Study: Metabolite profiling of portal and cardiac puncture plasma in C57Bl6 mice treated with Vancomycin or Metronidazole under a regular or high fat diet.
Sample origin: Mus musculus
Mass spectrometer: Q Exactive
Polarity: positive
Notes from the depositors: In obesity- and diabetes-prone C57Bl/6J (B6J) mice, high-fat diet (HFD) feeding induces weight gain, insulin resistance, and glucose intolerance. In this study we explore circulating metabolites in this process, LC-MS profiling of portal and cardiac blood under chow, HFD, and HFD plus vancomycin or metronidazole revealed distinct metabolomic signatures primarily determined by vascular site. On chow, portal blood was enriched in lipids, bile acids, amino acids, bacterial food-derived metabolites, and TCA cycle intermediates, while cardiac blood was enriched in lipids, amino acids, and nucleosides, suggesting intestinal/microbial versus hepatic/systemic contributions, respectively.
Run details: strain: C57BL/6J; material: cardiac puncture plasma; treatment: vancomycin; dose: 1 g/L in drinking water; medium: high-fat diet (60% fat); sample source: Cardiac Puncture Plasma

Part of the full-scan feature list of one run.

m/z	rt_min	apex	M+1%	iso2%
139.987	8.45	6.7e5	-	-
264.141	8.45	5.1e5	-	-
438.177	8.45	4.4e5	-	-
518.314	8.45	3.2e5	-	-
123.080	8.45	3.0e5	-	-
192.013	8.45	2.2e5	-	-
137.044	8.45	2.0e5	-	-
525.282	8.46	6.8e5	-	-
172.030	8.46	4.7e5	-	-
235.996	8.46	3.2e5	-	-
126.054	8.46	2.3e5	-	-
137.050	8.47	3.9e5	-	-
361.138	8.47	3.7e5	-	-
111.020	8.47	3.1e5	-	-
334.183	8.47	2.5e5	-	-
180.571	8.47	4.7e5	-	-
141.983	8.47	3.0e5	-	-
347.148	8.48	5.9e5	-	-
131.533	8.48	2.6e5	-	-
190.118	8.49	3.2e5	-	-
133.073	8.49	2.4e6	-	-
360.135	8.49	1.8e6	-	-
161.969	8.49	3.2e5	-	-
189.122	8.50	1.0e6	-	-
491.204	8.50	3.5e5	-	-
142.990	8.50	3.1e5	-	-
257.201	8.51	7.7e5	24	-
132.072	8.51	3.8e5	-	-
113.070	8.51	1.8e5	-	-
102.127	8.51	2.9e6	-	-
562.339	8.51	1.5e6	55	-
226.011	8.51	7.1e5	8	-
245.074	8.51	4.0e5	-	-
583.399	8.51	2.0e5	35	-
133.079	8.52	2.7e6	-	-
198.084	8.52	2.2e6	6	-
292.203	8.52	6.1e5	-	-
177.099	8.52	1.9e5	-	-
214.058	8.53	3.8e5	-	-
181.987	8.53	2.9e5	10	-
220.065	8.53	1.9e5	-	-
428.331	8.53	1.8e5	-	-
114.066	8.53	5.0e5	-	-
228.006	8.53	2.5e5	-	-
292.705	8.53	1.9e5	20	-
146.080	8.54	7.9e5	9	-
241.057	8.54	1.9e5	-	-
387.305	8.55	2.1e5	22	-
153.570	8.56	5.7e5	-	-
100.111	8.57	1.8e5	-	-
409.112	8.57	1.8e5	44	-
144.555	8.58	2.0e5	-	-
343.085	8.58	1.4e6	18	12
288.103	8.58	4.7e5	19	5
328.115	8.58	1.9e5	-	-
154.066	8.59	3.4e5	26	-
194.095	8.59	2.5e5	16	-
327.111	8.60	1.1e6	-	-
272.206	8.60	1.9e5	-	-
198.086	8.61	4.5e5	9	-
104.070	8.62	7.3e5	-	-
540.327	8.62	2.9e5	-	-
238.043	8.62	2.0e5	-	-
216.062	8.63	1.9e6	6	2
221.168	8.63	1.3e6	26	-
128.018	8.63	1.2e6	-	-
169.045	8.63	8.6e5	-	-
255.089	8.63	3.2e5	-	-
262.127	8.64	5.1e5	11	-
94.045	8.64	3.9e5	-	-
144.101	8.64	1.9e5	-	-
246.132	8.65	1.8e5	-	-
584.352	8.65	1.6e6	57	-
112.005	8.65	4.1e5	-	-
245.159	8.66	3.4e5	11	-
253.182	8.66	3.0e5	32	-
105.073	8.67	2.9e5	11	-
256.211	8.68	7.7e5	13	-
94.545	8.68	2.1e5	-	-
192.061	8.69	2.8e6	10	2
261.142	8.69	4.2e5	16	-
177.995	8.69	2.8e5	-	-
102.127	8.70	2.8e6	-	-
94.044	8.70	2.2e6	-	-
241.998	8.70	1.9e6	27	30
82.537	8.70	6.3e5	-	-
170.045	8.70	4.8e5	12	-
223.987	8.70	3.9e5	-	-
244.211	8.70	1.8e6	11	-
111.009	8.70	9.2e5	-	-
146.029	8.70	5.6e5	16	21
114.558	8.70	4.6e5	-	-
194.059	8.70	4.3e5	-	-
284.206	8.70	3.8e5	-	-
82.013	8.70	3.7e5	-	-
95.043	8.70	3.2e5	-	-
276.117	8.71	4.1e5	-	-
291.974	8.71	3.6e5	33	-
268.958	8.71	2.7e5	25	-
129.022	8.71	2.7e5	-	-
239.147	8.71	2.5e5	-	-
100.024	8.71	1.9e5	-	-
355.977	8.71	1.9e5	-	-
104.070	8.71	2.5e6	-	-
85.027	8.71	5.6e5	-	-
155.029	8.71	2.0e5	-	-
267.011	8.71	9.5e5	-	-
123.040	8.71	4.1e5	-	-
94.545	8.72	3.3e5	-	-
205.120	8.73	1.1e6	-	-
226.103	8.73	8.0e5	-	-
85.027	8.73	7.2e5	-	-
205.115	8.73	2.2e5	-	-
102.127	8.73	2.7e6	-	-
129.065	8.73	4.6e5	-	-
145.049	8.74	6.3e5	-	-
562.339	8.74	3.8e5	-	-
129.065	8.75	4.8e5	-	-
128.070	8.75	2.1e5	-	-
272.206	8.75	2.3e5	-	-
151.028	8.75	2.3e5	-	-
562.840	8.76	2.7e5	-	-
248.147	8.77	4.5e5	-	-
146.980	8.77	3.4e5	-	-
102.127	8.78	2.8e6	-	-
606.365	8.78	1.8e6	57	-
262.163	8.78	1.5e6	13	-
163.132	8.78	7.7e5	-	-
148.132	8.78	2.9e5	-	-
166.052	8.78	1.9e6	7	6
125.986	8.79	1.1e6	-	-
217.103	8.79	1.8e5	-	-
84.959	8.80	3.5e5	-	-
104.106	8.81	8.8e5	6	-
102.127	8.82	2.8e6	-	-
132.138	8.82	4.8e5	9	-
221.168	8.84	2.7e5	-	-
110.008	8.85	8.9e5	-	-
139.122	8.86	3.5e5	-	-
102.127	8.86	2.9e6	-	-
84.959	8.86	1.8e6	-	-
584.352	8.87	5.1e5	58	-
193.973	8.87	4.4e5	-	-
145.169	8.87	2.7e5	-	-
102.033	8.88	6.4e5	-	-
84.959	8.90	2.3e6	-	-
628.879	8.90	1.0e6	-	-
111.039	8.90	9.5e5	-	-
75.099	8.90	5.4e5	-	-
122.546	8.90	4.9e5	-	-
255.942	8.90	4.3e5	-	-
99.531	8.90	3.6e5	-	-
114.091	8.90	2.2e5	-	-
323.215	8.91	4.7e5	-	-
118.064	8.91	2.4e5	-	-
240.179	8.91	2.2e5	-	-
100.111	8.91	2.1e5	-	-
232.927	8.91	2.0e5	-	-
184.093	8.91	2.0e6	8	-
628.377	8.91	1.6e6	32	-
200.067	8.91	5.3e5	-	-
249.151	8.91	3.9e5	-	-
273.953	8.91	3.5e5	-	-
165.119	8.91	3.0e5	-	-
296.968	8.91	2.6e5	-	-
214.916	8.91	2.3e5	-	-
160.163	8.91	1.9e5	-	-
164.118	8.92	7.4e5	-	-
90.525	8.92	3.1e5	-	-
170.957	8.92	2.0e5	-	-
288.201	8.92	1.8e5	-	-
129.978	8.92	3.1e5	-	-
152.946	8.92	6.1e5	-	-
629.881	8.92	2.5e5	-	-
141.065	8.93	1.5e6	9	-
171.005	8.93	2.7e5	-	-
84.959	8.93	2.2e6	-	-
185.022	8.94	1.3e6	-	-
143.996	8.94	2.8e6	-	-
208.038	8.95	9.1e5	-	-
243.683	8.95	2.5e5	-	-
243.181	8.96	8.7e5	-	-
102.127	8.96	2.7e6	-	-
176.164	8.96	1.8e6	11	-
168.015	8.96	5.5e5	-	-
142.026	8.96	3.6e5	-	-
162.075	8.96	2.7e5	-	-
341.288	8.99	6.2e5	21	-
102.033	8.99	3.0e5	-	-
138.054	8.99	2.7e5	7	-
173.077	9.01	3.8e5	-	-
650.390	9.04	1.3e6	68	-
102.127	9.05	2.7e6	-	-
127.122	9.05	3.7e5	-	-
118.078	9.06	6.3e5	-	-
439.940	9.06	1.9e5	-	-
156.041	9.07	2.0e6	-	-
330.145	9.07	1.8e5	-	-
258.142	9.08	3.0e5	-	-
491.301	9.08	2.1e5	-	-
